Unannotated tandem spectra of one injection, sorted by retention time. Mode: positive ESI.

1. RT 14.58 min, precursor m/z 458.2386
strong (>30%): 196.0779 204.1036 303.1367 347.0841 405.1708 440.1379 440.1882 458.2411
medium (5-30%): 56.0513 70.0664 86.0949 110.0663 123.0858 130.0955 144.0986 156.0752 189.1156 197.1197 198.1097 202.0833 243.1395 245.1063 327.1241 394.2518 394.2700

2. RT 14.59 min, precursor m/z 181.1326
strong (>30%): 81.0488 137.0714 151.0835 152.0955
medium (5-30%): 79.0532 93.0743 97.0750 108.0703 109.0776 110.0778 123.0968 133.0751
weak (<5%): 51.0269 65.0385 65.0433 77.0419 80.0498 91.0554 152.0604 153.0767

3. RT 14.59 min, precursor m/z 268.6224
strong (>30%): 56.9679 81.9617 84.0465 86.0938 121.9921 154.0597 154.1439 164.0401 167.0127 196.0908 213.1126 223.0928 253.1089 263.0722 265.0794 266.1254
medium (5-30%): 56.0551 83.9745 109.9889 110.0896 122.0336 123.0867 124.0067 136.0047 137.0017 137.0638 154.0503 167.0574 170.0480 188.1184 191.0711 223.1385 235.0617 235.0796 241.0896 266.1104

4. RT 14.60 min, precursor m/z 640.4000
strong (>30%): 640.3999
medium (5-30%): 183.1489 211.1423 213.1260
weak (<5%): 70.0638 86.0970 120.0795 136.0809 171.1074 183.1127 213.1167 229.1583 299.1863 367.2348 438.2613 481.3165 522.2609 523.2063 527.3253 552.2196 586.3478 622.2013

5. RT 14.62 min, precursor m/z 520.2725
strong (>30%): 407.1857 520.2682
medium (5-30%): 336.1540
weak (<5%): 183.0759 219.1105 246.1160 247.1029 265.1187 290.1357 290.1544 317.1581 318.1281 318.1471 336.1923 361.1793 361.2000 389.1802 405.8801 406.1799 406.1990 407.1550 458.1829

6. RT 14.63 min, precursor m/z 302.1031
strong (>30%): 86.0950 141.0669 165.0727 167.0734 196.0735 210.0965 256.0964
medium (5-30%): 69.0715 127.0487 128.0625 143.0722 144.0792 151.0536 152.0616 153.0670 166.0611 168.0804 169.1057 182.0977 183.1041 194.0193 195.0862 197.0825 256.1199 257.1205 284.1491 302.1014
weak (<5%): 67.0549 77.0456 79.0529

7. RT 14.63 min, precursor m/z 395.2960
strong (>30%): 81.0769 86.0963 120.0826 135.0883 169.1176 377.2780 395.2951
medium (5-30%): 69.0685 72.0843 77.0400 91.0520 107.0837 128.0593 162.1013 167.0725 174.0663 194.0822 200.1121 204.0835 209.1018 213.1177 235.1218 252.0921 321.1229 322.1783 342.2423 349.0707 349.1419 349.1814 360.1082 377.2681
weak (<5%): 95.0844 109.0680 132.0595 133.0718 157.1013

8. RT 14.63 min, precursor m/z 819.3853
strong (>30%): 819.3757
medium (5-30%): 269.1691 270.1626 417.1709 507.2761 638.3655 688.2785 801.3713
weak (<5%): 110.0688 251.1418 384.2132 406.1870 688.3378 801.2552 801.4071

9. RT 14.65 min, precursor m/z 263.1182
strong (>30%): 81.0351
medium (5-30%): 53.0424 263.1185
weak (<5%): 115.0529 120.0794 128.0631 129.0681 131.0496 131.0792 144.0579 149.0628 157.0652 159.0834

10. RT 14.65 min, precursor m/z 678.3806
strong (>30%): 86.0973 187.1469 269.1289 329.1627 382.2060 400.2392 445.1421 495.2655 513.3094 634.2346
medium (5-30%): 177.0487 233.1695 271.1736 299.1678 309.1331 400.2118 660.3635

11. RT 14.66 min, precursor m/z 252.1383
strong (>30%): 167.0732 196.0719
medium (5-30%): 67.0619 139.0561 160.1147 168.0805 178.0803 189.1311
weak (<5%): 56.9668 57.0723 72.0791 77.0412 164.0675 166.0656

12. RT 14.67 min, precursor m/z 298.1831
strong (>30%): 191.0001 191.9959 249.9909 266.0121 266.0219 282.0472
medium (5-30%): 72.0821 74.0496 86.1015 136.0668 138.0961 139.0988 143.0561 150.0855 165.1016 171.0787 179.9932 182.0676 182.0971 194.0890 195.0990 207.0254 228.0976 252.1167 262.1344 266.0355
weak (<5%): 73.0445 110.0947 113.0612 126.9461 128.0600 165.0768

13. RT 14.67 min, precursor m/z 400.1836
strong (>30%): 135.1112 153.0488 182.0724 253.1108 275.1072 313.0786 318.0776 382.1109
medium (5-30%): 70.0667 72.0869 86.0973 125.0673 142.0737 169.0561 226.1091 235.1044 241.0709 328.1331

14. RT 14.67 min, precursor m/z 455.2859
strong (>30%): 70.0670 86.0984 183.1613 197.1296 199.1799 211.1448 227.1769 229.1590 455.2904
medium (5-30%): 116.0725 162.0491 166.0838 180.0992 183.0735 185.1158 223.0899 226.0751 227.0821 230.1189 231.1708 258.1080 287.1795 310.2036 318.1053 324.1660 337.1364 338.1880 411.2240

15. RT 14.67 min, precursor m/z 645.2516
strong (>30%): 383.1496 441.1489 473.1811
medium (5-30%): 167.0704 181.0495 189.0900 217.0841 247.0959 307.0969 315.0763 323.1285 353.1072 369.1202 401.1579 443.2001 645.2593
weak (<5%): 177.0562 191.1038 202.0603 205.0843 219.0971 231.1064 235.1028 265.0949 330.1230 339.1173 343.1060 351.1188 370.2224 371.1483 375.1628 399.1398 411.1439 514.1586 585.2120 599.1688

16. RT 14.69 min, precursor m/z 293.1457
strong (>30%): 69.0722 91.0530 149.0129 275.1940
medium (5-30%): 81.0339 95.0818 117.0607 149.0247 160.0729 173.0996 174.0793 181.0960 201.0326 202.1176 204.0709 233.1181 247.1279
weak (<5%): 56.0588

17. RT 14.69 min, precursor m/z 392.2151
strong (>30%): 120.0809 392.2155
medium (5-30%): 86.0979 149.0209 150.0255 182.0779 233.1579 233.1689 245.1953 261.1678 295.1555 295.1695 303.1393 374.1801 374.2130
weak (<5%): 57.0762 91.0534 93.0696 103.0574 146.0689 163.1245 167.0287 191.0771 203.0929 231.1216 235.1154 245.1131 261.1533 277.1547 314.0809 329.1515 330.0790 346.1620 346.2014

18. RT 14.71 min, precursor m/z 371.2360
strong (>30%): 250.9681 266.9977
medium (5-30%): 73.0490 129.0571 178.9662 206.9967 248.9890 252.9437 265.0192 268.9806 281.0499 325.0905 355.0676 371.2336
weak (<5%): 86.0976 111.0446 133.0098 147.0612 149.0399 179.0033 190.9936 195.0920 205.0106 207.0331 212.1041 221.0552 222.9273 222.9411 223.0578 265.1205 265.1265 281.0386 283.1377 285.0001 325.1794 339.0501

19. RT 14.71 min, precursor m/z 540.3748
strong (>30%): 183.1503 324.2294 423.2892 540.3726
medium (5-30%): 70.0665 86.0985 211.1453 217.1509 281.0526 283.0546 285.0513 306.2121 310.2144 395.2965 423.3125 427.2973 432.1749 494.1597
weak (<5%): 72.0797 138.0237 185.1617 211.1587 213.1516 213.1660 270.0222 280.0767 284.1407 335.1337 348.1984 522.2286 522.2704

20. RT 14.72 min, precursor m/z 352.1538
strong (>30%): 265.1199 283.1300 311.1274
medium (5-30%): 84.9602 150.9789 163.0341 208.0591 209.0659 220.0993 222.1048 263.0811 329.1355 352.1513
weak (<5%): 56.9656 122.9886 150.0205 154.0550 164.9978 208.0652 250.1049 272.1982 322.1959 334.1707

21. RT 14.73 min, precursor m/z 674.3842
strong (>30%): 674.3859
medium (5-30%): 217.1324 245.1286 358.2159 388.1638 430.2004 430.2619 472.2485 515.3087 543.2885 621.1914 630.2959 638.2574 656.1601 672.1810 672.2177
weak (<5%): 70.0612 70.0677 86.0978 120.0754 247.0810 263.1761 268.1677 278.1009 299.1727 331.1848 543.2309 656.2451 656.2885

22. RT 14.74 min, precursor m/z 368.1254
strong (>30%): 283.1100 327.1010
medium (5-30%): 86.0977 125.9666 140.0139 152.1090 155.0173 168.9757 170.0235 183.0209 183.0530 185.0358 195.0224 196.0054 209.0313 209.1664 225.0365 227.0530 253.0611 279.0757 281.0945 301.1129
weak (<5%): 77.0436 127.9789 137.9986 141.1025 154.9876 180.9695 193.1356 194.0280 208.0327 223.0140 276.1194 326.1153 337.1351 350.1991

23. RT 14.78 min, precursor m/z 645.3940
strong (>30%): 187.1094 219.1500 247.1448 346.2119 459.2990 645.3958
medium (5-30%): 70.0681 120.0821 185.1596 300.1946 401.1599 431.2979 473.1693 627.2549
weak (<5%): 72.0829 86.0959 213.1555 273.1983 293.0750 301.1908 311.1415 330.1110 343.1202 360.2342 388.2300 401.1837 411.1812 417.1710 523.1707 548.2751 556.3595 609.1916 627.1806 627.1910 627.2790 627.3320

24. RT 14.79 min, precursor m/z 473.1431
strong (>30%): 248.0674 473.1478
medium (5-30%): 144.1020 178.0709 213.1221 213.1413 217.0594 217.1313 245.1936 298.1266 310.1911 441.1067
weak (<5%): 70.0702 86.0976 167.1185 177.0488 189.0379 233.0446 299.1118 308.1650 383.2207 443.1213 455.2001

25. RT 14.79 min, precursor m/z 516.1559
strong (>30%): 86.0976 145.0191 145.0336 154.0858 170.1181 177.0557 178.0582 260.1116 295.0945 297.1782 311.1525 357.2337 422.0638
medium (5-30%): 72.0881 112.0864 120.0848 158.1005 204.0673 237.0766 245.1848 282.0760 311.2036 314.2033 325.1082 498.1987

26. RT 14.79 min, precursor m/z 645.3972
strong (>30%): 247.1431 346.2161 431.2841 459.3060
medium (5-30%): 120.0795 173.0874 187.1087 219.0674 219.1508 233.1254 251.1328 263.1087 289.1212 300.1928 301.1803 308.1253 337.1584 346.1823 401.1761 431.3114 459.2613 480.1539 561.0363
weak (<5%): 70.0679 72.0833 73.0686 175.0387 183.1394 267.1196 292.1092 532.2465 627.1694

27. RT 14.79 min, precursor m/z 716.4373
strong (>30%): 219.1489 247.1501 258.1449 459.3012 460.1424 470.1913 472.2454 698.2350
medium (5-30%): 166.0865 185.1656 203.1197 247.1329 346.2117 346.2379 431.3062 459.2800

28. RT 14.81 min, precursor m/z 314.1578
strong (>30%): 120.0816 268.0966
medium (5-30%): 86.0982 103.0522 107.0450 121.0844 149.0128 158.0836 165.0750 167.0856 183.0792 224.1081 256.0872
weak (<5%): 91.0560 103.0630 174.0663

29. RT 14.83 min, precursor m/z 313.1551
strong (>30%): 120.0815
medium (5-30%): 91.0565 103.0559 117.0755 149.0309 158.0587 313.1513
weak (<5%): 70.0702 77.0402 95.0899 139.0760

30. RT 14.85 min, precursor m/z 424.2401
strong (>30%): 311.1565
medium (5-30%): 150.0879 207.0820 212.0853 247.0765 265.1590 309.1028 325.1575 406.2393
weak (<5%): 72.0874 86.0958 149.0239 178.0838 266.0825

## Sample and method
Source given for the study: vinegar
Instrument: Agilent 5977B,  TripleTOF5600
This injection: material: commercial vinegar
Data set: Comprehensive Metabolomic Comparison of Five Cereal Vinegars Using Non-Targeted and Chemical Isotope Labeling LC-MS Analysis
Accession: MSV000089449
